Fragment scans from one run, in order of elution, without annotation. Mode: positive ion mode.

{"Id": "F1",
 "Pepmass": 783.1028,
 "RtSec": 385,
 "ions": [[184.0728, 999], [185.0749, 84], [758.5718, 41], [780.5513, 40], [781.5607, 46]]}

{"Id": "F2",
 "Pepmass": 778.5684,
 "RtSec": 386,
 "ions": [[184.0728, 117], [327.2919, 14], [579.5404, 14], [606.5635, 15], [637.5105, 329], [778.5724, 999]]}

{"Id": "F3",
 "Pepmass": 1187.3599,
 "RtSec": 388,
 "ions": [[184.0733, 65], [623.5095, 56], [747.4979, 64], [772.5914, 54], [784.5845, 822], [785.5870, 76], [806.5731, 999], [807.5602, 91], [1187.3583, 609]]}

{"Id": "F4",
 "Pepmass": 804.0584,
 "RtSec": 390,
 "ions": [[184.0663, 11], [184.0754, 33], [185.0729, 18], [478.3240, 68], [479.3391, 12], [502.3419, 11], [528.3159, 17], [528.3373, 49], [528.3614, 18], [529.3395, 11], [601.5187, 35], [602.5283, 10], [621.4742, 28], [621.5058, 11], [675.9473, 33], [745.4465, 27], [745.4868, 18], [745.5096, 11], [746.5555, 14], [746.5905, 14], [782.5681, 95], [782.6197, 12], [784.5795, 71], [784.6325, 12], [785.5834, 16], [787.5908, 51], [801.5312, 10], [804.0576, 999]]}

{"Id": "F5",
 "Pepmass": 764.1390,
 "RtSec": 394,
 "ions": [[579.5340, 999], [581.4884, 49], [623.5058, 114], [705.4823, 352]]}

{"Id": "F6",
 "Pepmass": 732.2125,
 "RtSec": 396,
 "ions": [[184.0725, 999], [185.0760, 130]]}

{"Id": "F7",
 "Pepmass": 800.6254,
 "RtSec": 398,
 "ions": [[184.0724, 474], [185.0762, 85], [742.5740, 999], [768.5946, 43], [790.5751, 45]]}

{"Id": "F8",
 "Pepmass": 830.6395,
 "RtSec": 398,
 "ions": [[184.0726, 209], [647.5001, 101], [771.4819, 95], [772.5833, 999], [810.6006, 50]]}

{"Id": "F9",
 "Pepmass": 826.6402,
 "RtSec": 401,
 "ions": [[184.0728, 210], [766.6138, 43], [768.5900, 842], [826.6452, 999]]}

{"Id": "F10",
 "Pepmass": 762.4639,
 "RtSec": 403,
 "ions": [[124.9997, 69], [184.0724, 999], [185.0753, 564], [186.0771, 316], [760.1588, 127]]}

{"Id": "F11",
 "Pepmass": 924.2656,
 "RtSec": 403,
 "ions": [[207.0322, 9], [221.0806, 10], [223.0653, 20], [267.0006, 27], [281.0516, 53], [297.0866, 14], [341.0168, 63], [355.0699, 216], [371.1005, 201], [429.0885, 166], [445.1195, 132], [503.1007, 19], [503.1300, 12], [519.1423, 26], [651.1411, 15], [762.5805, 13], [836.6219, 9], [837.6134, 10], [889.2264, 106], [924.2712, 999]]}

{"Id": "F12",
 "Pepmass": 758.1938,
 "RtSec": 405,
 "ions": [[184.0733, 999], [185.0762, 47]]}

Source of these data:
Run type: pooled QC
Method: reversed-phase LC-MS positive mode QTOF
Dataset: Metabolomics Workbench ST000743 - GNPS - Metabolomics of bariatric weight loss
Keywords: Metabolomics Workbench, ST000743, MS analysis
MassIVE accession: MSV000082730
